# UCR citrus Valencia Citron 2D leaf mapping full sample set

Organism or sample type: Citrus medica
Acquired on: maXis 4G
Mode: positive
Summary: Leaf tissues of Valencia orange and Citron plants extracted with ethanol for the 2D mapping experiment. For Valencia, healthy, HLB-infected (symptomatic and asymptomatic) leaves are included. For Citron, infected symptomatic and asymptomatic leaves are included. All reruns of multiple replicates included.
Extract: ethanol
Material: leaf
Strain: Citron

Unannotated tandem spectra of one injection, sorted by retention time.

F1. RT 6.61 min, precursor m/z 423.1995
181.0183 10
285.0134 18
292.9702 9
340.8997 5
351.9636 13
379.9431 13
423.2002 100

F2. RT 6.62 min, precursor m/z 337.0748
81.0685 6
176.8930 5
208.9513 6
217.1617 6
226.0603 7
226.9861 5
262.9211 9
299.0584 4
300.0963 5
311.9945 8
335.0920 10
337.0756 100

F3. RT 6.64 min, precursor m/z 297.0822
98.1079 84
119.0891 100
194.9952 59
197.0762 76
212.9930 35
221.1477 84
247.2222 43
247.3112 32
250.9341 41
265.0167 81
281.0482 57

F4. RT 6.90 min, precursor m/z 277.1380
81.0691 6
93.0705 11
107.0797 6
117.0208 5
118.0279 5
131.0018 9
134.9923 5
147.0291 6
149.0114 17
149.0356 6
155.9303 9
156.0331 8
167.0260 7
177.0071 6
186.0307 6
201.9206 5
205.1579 7
212.0899 8
222.0314 6
233.0352 8
237.0309 6
277.1370 100

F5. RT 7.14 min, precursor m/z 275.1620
99.9880 11
106.0856 11
122.0618 11
123.0825 13
125.0963 9
149.0096 11
150.8791 11
167.0224 10
174.0256 10
175.9912 19
183.0378 10
189.0464 8
212.0061 23
218.8632 12
234.9344 8
248.9391 11
249.0180 14
250.8940 11
263.0373 14
271.1784 8
272.9779 15
275.1642 100

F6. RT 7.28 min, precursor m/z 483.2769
75.0263 10
98.9838 19
104.1098 8
125.0344 5
155.0126 17
165.0226 7
229.0459 7
239.2257 14
247.0565 21
311.2603 100
312.2602 13
313.2697 8
344.1897 10
386.9073 7
405.4682 10
406.0256 8
424.0135 7
447.2506 12
448.2445 7
465.2606 8
469.6871 15
475.9746 5

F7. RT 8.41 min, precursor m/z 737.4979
225.0456 3
243.0992 3
254.0183 6
257.1735 4
294.0038 2
299.7905 4
300.0917 5
310.9065 4
430.5031 5
487.8401 4
504.7706 3
564.0646 4
608.2697 3
619.6337 3
624.8481 4
667.1693 5
734.5733 3
735.5489 5
737.5014 100

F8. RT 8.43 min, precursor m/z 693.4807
169.1008 7
241.0443 8
272.1582 7
342.9459 7
348.1266 8
396.2084 5
405.2759 6
427.1429 6
446.2193 6
469.0121 5
477.1813 5
485.2132 6
550.9938 7
597.5147 6
644.0009 9
649.4707 6
672.5109 6
673.4290 6
689.5287 6
690.5200 8
691.2835 6
693.4731 100

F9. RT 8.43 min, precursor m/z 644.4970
82.9429 36
85.1032 41
89.0576 100
123.0403 36
133.0843 43
133.1067 32
164.9196 41
177.1132 22
180.0809 38
213.2187 41
237.0271 48
257.2536 30
292.8951 29
452.3518 32
463.2611 35
496.9125 29
545.1663 32
554.2497 21
597.2759 25
627.4794 56
629.4752 21
644.5042 87

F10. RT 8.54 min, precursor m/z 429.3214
115.0532 14
117.0578 9
151.0735 12
238.1127 9
247.1307 7
292.8162 7
303.2043 15
304.1865 10
304.9509 10
309.8793 19
333.3377 10
334.9869 9
396.1539 11
402.2393 12
406.2332 10
427.2845 6
429.3196 100

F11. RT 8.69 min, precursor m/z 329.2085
93.0723 6
101.0648 7
135.1133 14
144.0426 9
151.0567 10
175.1633 10
197.0773 11
216.1278 8
249.0655 6
251.1682 5
254.9959 12
285.0486 7
303.1296 14
306.9568 5
323.1550 9
327.2684 8
329.2069 100

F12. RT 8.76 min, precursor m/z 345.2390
119.0721 6
136.9359 7
147.0427 5
161.0131 9
170.0120 6
177.0055 6
186.8739 6
191.1441 6
193.0098 8
212.1455 10
229.1503 6
235.8505 6
239.2300 6
284.2767 7
291.0818 7
311.2061 4
314.2784 6
315.2706 7
323.9182 8
339.0352 7
345.2426 100

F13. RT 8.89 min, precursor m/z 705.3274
237.1496 5
275.1361 6
313.1597 6
420.1920 5
432.1447 6
447.2245 5
459.2221 8
475.1428 9
475.2177 9
476.1819 6
508.2568 7
509.0180 6
533.2211 7
535.2352 31
537.2405 8
549.2483 8
576.2126 8
607.9443 6
608.2642 100
609.2623 42
610.2867 6
613.2563 6

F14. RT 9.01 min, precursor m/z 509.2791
80.9510 8
118.9741 5
147.0393 11
248.8779 7
265.1751 7
287.2078 6
324.7968 5
327.2917 5
345.0609 7
368.3527 6
370.8854 4
380.1461 5
423.2959 7
423.9689 5
444.8712 6
445.2107 5
452.0800 5
453.2125 6
470.4244 5
498.3498 5
500.2634 8
509.2827 100

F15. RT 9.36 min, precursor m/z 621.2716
255.1413 3
298.1227 4
320.0316 3
401.2078 4
403.1869 4
432.2349 3
433.2026 10
446.2097 5
447.2189 6
460.1903 6
460.2350 4
475.2432 7
487.0196 3
519.2217 4
520.2536 4
521.2455 8
547.2394 10
548.2468 4
549.2516 4
593.2742 11
619.2680 5
621.2726 100

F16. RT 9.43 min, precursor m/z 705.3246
239.0806 7
252.0358 8
260.1301 6
327.3004 10
447.2176 18
449.2114 6
461.1573 8
462.1987 8
475.2137 10
476.2015 6
502.2428 7
503.2085 8
535.2336 18
536.2356 7
536.8087 6
547.2466 6
549.2512 16
558.9714 6
594.1390 7
608.2612 100
609.2603 24
610.2632 14

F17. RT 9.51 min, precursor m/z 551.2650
229.0390 4
269.0718 4
301.0185 4
313.1431 4
326.9311 4
328.1894 6
372.1441 4
377.2019 4
389.9233 5
391.1940 4
393.1995 4
408.2126 4
434.1790 4
445.1873 6
448.1304 4
463.2307 5
465.2593 6
480.9891 5
524.2718 6
533.2447 16
534.2634 6
551.2619 100

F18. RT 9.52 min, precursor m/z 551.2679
150.9343 4
186.0766 4
262.1371 4
340.1735 5
390.2154 4
408.1889 3
419.1461 4
422.2485 5
423.2192 4
434.1676 4
436.1928 4
451.5099 4
460.2290 6
468.0930 3
493.8555 5
496.2747 4
501.7637 4
533.2556 9
534.2504 7
540.5167 5
541.3359 4
551.2662 100

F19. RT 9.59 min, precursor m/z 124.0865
83.0610 6
124.0865 100

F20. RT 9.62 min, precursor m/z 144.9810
85.0388 7
121.9652 100
123.9705 8
131.9634 11
144.9796 54

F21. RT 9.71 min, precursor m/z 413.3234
80.9513 4
141.1169 9
145.0503 8
221.0381 7
248.0911 5
271.8643 8
275.0068 5
335.1777 10
354.8034 6
411.2293 6
413.3273 100

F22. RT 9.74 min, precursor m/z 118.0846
80.9326 10
118.0862 100

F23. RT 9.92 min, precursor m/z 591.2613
235.9517 3
304.8936 4
325.1635 3
415.0765 3
415.1880 6
416.1982 5
429.2122 3
430.1947 3
444.2309 4
445.2122 3
473.2267 4
474.2375 3
475.2058 3
487.2495 10
488.2486 4
490.2256 3
531.2407 11
532.2505 7
536.2231 4
587.3927 5
589.2510 5
591.2612 100

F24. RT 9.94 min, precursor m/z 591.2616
216.8575 5
233.1904 4
325.9540 6
397.8757 6
401.2208 6
413.0409 5
428.2039 12
444.2244 5
459.2589 8
472.8193 4
474.2455 5
487.2629 18
488.2427 9
515.2529 7
516.2154 6
531.2402 5
533.2724 6
544.9631 4
546.9932 6
576.2399 5
589.2697 8
591.2627 100

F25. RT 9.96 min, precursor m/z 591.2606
285.1356 84
326.1589 95
387.1539 87
402.9871 89
411.1469 74
415.1409 79
417.1312 92
417.1744 63
443.1719 66
445.2013 100
445.2495 84
446.2431 92
459.2225 68
461.2349 89
472.2254 76
487.2439 82
489.2609 79
490.2302 79
513.2222 76
532.2648 74
534.2629 87
555.8227 68

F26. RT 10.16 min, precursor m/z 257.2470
81.0715 5
83.0850 7
86.1030 4
89.0179 4
89.0567 11
95.0824 5
97.1000 6
103.0786 10
111.1155 4
117.0876 9
125.0986 5
128.0199 7
131.1054 6
137.1318 7
139.1112 6
145.1233 4
163.1457 5
167.1419 8
195.1763 4
221.1361 4
238.9494 4
257.2499 100

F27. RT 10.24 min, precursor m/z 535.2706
360.1482 1
403.1638 1
403.1942 2
404.1878 3
405.2042 3
419.2202 4
420.2155 3
433.1931 2
434.1930 2
434.2461 3
434.4879 2
435.2511 7
436.2704 2
444.2103 1
445.4311 2
447.2193 10
449.2221 1
461.2272 2
507.2697 5
508.2733 3
522.8787 2
535.2703 100

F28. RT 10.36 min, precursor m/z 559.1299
90.9744 7
163.0720 9
197.0931 7
223.0544 7
225.0383 6
226.0479 8
301.0552 6
312.7596 6
373.1053 13
377.1163 7
378.9883 5
506.1034 7
517.7634 6
534.2186 7
559.1319 100

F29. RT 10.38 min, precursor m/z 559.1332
223.8898 2
225.0641 3
229.0407 3
266.9987 3
281.0451 2
283.0203 2
299.0819 2
301.0580 3
304.0152 3
343.9107 2
353.2801 2
368.9879 4
369.9587 3
371.0905 2
372.1035 4
373.0806 4
374.0838 2
376.0937 2
481.9486 2
523.3796 2
557.2731 2
559.1320 100

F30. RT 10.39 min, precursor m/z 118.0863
100.0762 15
100.1222 5
118.0841 100

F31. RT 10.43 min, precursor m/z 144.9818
104.0474 5
121.9658 100
131.9631 17
133.9741 4
144.9808 52

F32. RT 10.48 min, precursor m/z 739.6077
118.0020 4
139.0729 7
209.0326 5
257.0380 9
271.0664 10
277.0353 4
299.8974 5
324.0012 6
332.9268 5
341.3100 6
381.2466 5
381.2970 100
382.3089 21
383.1523 6
384.0826 3
481.1302 7
597.3945 5
615.9650 3
712.8563 7
724.6011 3

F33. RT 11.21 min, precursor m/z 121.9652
103.9565 5
118.5121 7
119.0067 7
121.9657 100

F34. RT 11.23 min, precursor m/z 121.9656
121.9656 100

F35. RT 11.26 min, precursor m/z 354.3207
77.0035 12
97.0452 11
99.0628 22
121.0531 12
125.1271 13
131.0906 10
154.9774 10
167.1780 9
179.0600 10
181.0082 13
181.1233 12
237.1114 17
248.9848 10
261.2379 11
294.1219 13
313.2887 41
331.3044 100
332.3065 27
333.3178 11
336.0304 18
336.1785 15
354.3171 32

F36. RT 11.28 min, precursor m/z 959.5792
148.1244 6
194.0152 3
293.1366 5
336.2632 4
342.9325 4
345.0230 4
347.0907 11
348.1004 5
405.1438 7
406.1256 4
519.2825 5
520.2859 3
552.8521 4
562.1875 4
574.4912 5
614.4731 4
681.3496 15
681.4336 6
682.3502 7
797.5203 9
816.6467 4
959.5690 100

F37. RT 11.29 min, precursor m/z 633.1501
106.9649 8
179.0780 6
223.0536 6
225.0484 11
229.0103 7
266.1032 5
277.1663 7
301.0659 8
302.0628 4
307.1729 5
332.8660 5
336.2133 5
343.0068 6
355.0468 5
357.0648 5
358.0470 7
359.0189 5
374.1000 7
375.1898 8
447.1663 9
586.4473 5
633.1519 100

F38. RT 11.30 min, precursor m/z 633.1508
82.9392 2
91.0565 2
198.8682 2
223.0583 3
224.0709 3
225.0462 3
227.0463 2
249.0038 2
285.9976 2
287.0160 2
300.0507 2
317.0646 2
328.7671 2
355.0615 2
357.0551 2
372.0418 2
373.1029 6
433.3290 2
470.9360 2
505.3953 2
532.8448 2
633.1483 100

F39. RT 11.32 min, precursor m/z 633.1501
121.9581 3
129.0906 4
223.0617 9
227.9829 3
278.8210 4
285.0113 3
286.9280 3
297.0811 3
341.0093 3
355.0787 5
357.0670 3
362.0381 4
371.0931 3
372.0999 7
373.0943 5
381.7711 3
431.0550 3
445.1158 3
514.8499 3
544.4124 3
575.7619 3
633.1497 100

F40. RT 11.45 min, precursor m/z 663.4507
147.1139 7
197.0755 6
250.0800 11
251.0393 8
300.8134 8
327.0759 42
328.0836 26
328.3554 6
383.1420 46
439.2018 46
463.0179 7
495.2722 100
496.2654 34
530.8874 8
551.3063 19
551.3279 25
551.3651 28
557.7585 8
603.7600 5
607.3846 39
608.4085 10
663.4515 54

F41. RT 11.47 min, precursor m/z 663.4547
195.9724 4
251.0433 5
280.8684 4
297.1686 4
327.0822 20
383.1458 11
439.0118 3
439.2071 18
490.9622 4
495.2621 37
495.3041 5
496.2158 4
496.2708 11
536.4039 3
550.6933 4
551.3206 37
552.3308 4
607.3925 28
608.4010 5
609.3934 5
643.5941 3
663.4585 100

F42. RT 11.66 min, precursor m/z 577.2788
130.9991 10
136.1223 12
296.0514 10
301.1420 17
388.9166 12
402.9865 10
405.2075 20
417.2458 10
433.2120 12
446.2396 12
450.2489 11
459.1981 10
461.2024 11
462.1977 19
474.7993 12
475.8491 10
488.2209 12
503.2389 40
504.2635 20
549.2872 93
550.2834 39
577.2780 100

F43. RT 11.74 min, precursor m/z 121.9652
103.9586 7
121.9648 100

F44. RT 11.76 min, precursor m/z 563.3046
137.0974 4
233.0096 4
343.1604 3
383.8821 5
404.1853 4
405.2000 4
433.1824 4
433.2103 4
434.1992 6
434.2438 9
434.2985 3
435.2618 9
437.2723 7
447.2088 11
461.2356 5
506.2353 6
507.2633 7
534.2629 7
535.2709 11
536.2737 4
536.3138 3
563.3021 100

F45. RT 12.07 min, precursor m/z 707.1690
103.0769 3
124.0821 5
194.0117 3
207.0397 3
208.0014 3
223.0480 5
225.0421 3
265.0807 3
285.0121 4
295.1172 3
301.1467 3
361.0189 4
371.0754 4
371.0998 4
373.1025 5
374.0733 3
432.0859 3
447.1110 5
494.8199 3
528.9751 4
657.5105 3
707.1689 100

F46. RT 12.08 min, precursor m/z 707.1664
167.0571 2
223.0654 4
225.0424 1
227.0354 2
285.0051 3
295.9037 2
299.0594 2
300.0505 2
301.0768 2
356.0631 2
357.0717 2
371.0703 1
371.0999 2
372.0943 3
372.1098 3
373.1018 3
446.1105 3
447.1250 1
508.0850 2
704.2021 2
705.2119 1
707.1683 100

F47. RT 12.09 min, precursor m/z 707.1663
137.0481 2
215.1040 2
225.0771 2
286.0098 3
287.0070 4
292.9092 2
300.0614 3
301.0625 2
317.0788 2
343.9898 2
351.1899 2
359.0184 2
371.1021 2
372.1017 2
373.1065 6
375.0829 2
396.0747 2
431.0777 4
446.1161 4
471.9441 3
704.2214 2
707.1671 100

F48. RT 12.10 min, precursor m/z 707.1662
160.1122 11
184.8927 13
223.0592 11
236.9954 6
251.9879 8
299.1161 9
300.0706 7
301.0524 7
312.8983 9
341.0950 7
368.2373 8
372.1131 7
415.2224 11
422.1035 9
429.0729 12
442.3010 7
458.9464 8
566.3310 11
569.2811 7
603.1812 9
703.4899 8
707.1689 100

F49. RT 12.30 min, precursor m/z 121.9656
103.9554 2
121.9654 100

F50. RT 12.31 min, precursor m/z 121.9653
118.5220 6
121.9660 100

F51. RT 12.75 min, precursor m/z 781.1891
207.0282 5
225.0601 8
239.0931 5
240.0884 4
288.9062 4
298.0812 4
299.0593 4
300.0662 5
355.0734 9
356.0705 8
357.0725 3
371.0914 5
372.0974 6
373.0199 4
373.1037 15
399.7009 5
446.1055 5
447.1195 4
466.8616 5
778.5364 4
779.4920 5
781.1853 100

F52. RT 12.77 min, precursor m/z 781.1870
223.0630 4
225.0441 5
227.0432 3
281.0433 3
287.0091 3
298.0851 5
299.0662 4
300.0608 4
355.0735 2
356.0684 5
360.0255 2
371.0988 13
372.0969 4
429.0787 4
431.0929 4
446.1451 3
447.1158 3
505.1006 6
591.3593 3
760.2822 3
777.4614 3
781.1898 100

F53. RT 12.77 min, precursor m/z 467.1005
80.9492 7
169.0908 8
176.9827 8
179.1077 12
188.9738 6
199.1543 6
293.1726 6
333.1348 6
362.3467 7
371.2098 6
405.3016 5
407.2145 8
426.9406 5
431.9234 6
467.1042 100

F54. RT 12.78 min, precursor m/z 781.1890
186.8875 5
223.0654 7
228.0098 5
297.0857 6
299.0631 5
300.0779 6
371.1159 7
372.1043 9
429.0955 8
441.8555 5
442.9879 5
445.1240 10
446.0930 5
446.1259 8
446.1503 8
447.1196 7
456.2550 5
595.4390 5
653.4655 5
726.4022 5
779.4807 8
781.1931 100

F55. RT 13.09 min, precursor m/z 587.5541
147.0140 7
199.0132 7
228.9983 4
251.1591 4
253.0954 3
294.0337 4
318.2443 4
318.9851 6
389.8504 4
416.9979 6
421.1323 5
499.2263 3
585.2070 5
585.4638 4
587.5454 100

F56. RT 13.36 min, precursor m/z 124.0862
107.0594 1
124.0859 100

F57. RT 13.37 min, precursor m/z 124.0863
97.0373 1
124.0857 100

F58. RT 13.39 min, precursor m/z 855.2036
225.0409 17
227.0457 6
285.0095 16
286.0124 8
297.0810 7
299.0645 16
300.0613 16
301.0551 14
355.0693 17
357.0707 16
359.0239 14
360.0292 12
361.0251 8
371.1019 34
372.1013 25
373.1008 16
429.0896 6
445.1139 12
446.1221 11
447.1255 12
852.2530 6
855.2034 100

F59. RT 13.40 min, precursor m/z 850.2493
91.0576 14
167.0543 27
207.0286 19
209.0108 14
223.0627 22
225.0484 37
226.0596 16
268.9744 20
283.0332 21
285.0060 59
299.0595 100
341.0155 25
343.0049 17
355.0640 43
356.0669 56
360.0322 23
371.1029 48
372.0903 16
429.0900 14
445.1237 20
446.1182 24
447.1046 18

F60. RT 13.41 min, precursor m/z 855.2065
167.0540 8
225.0552 6
285.0112 12
297.0840 9
298.0789 8
299.0589 9
301.0578 12
303.0204 7
355.0754 26
356.0674 26
357.0713 12
359.0220 7
371.0964 23
372.1025 12
373.0994 17
374.1075 11
429.0900 8
445.1196 7
446.1234 10
447.1249 11
520.1378 6
855.2036 100
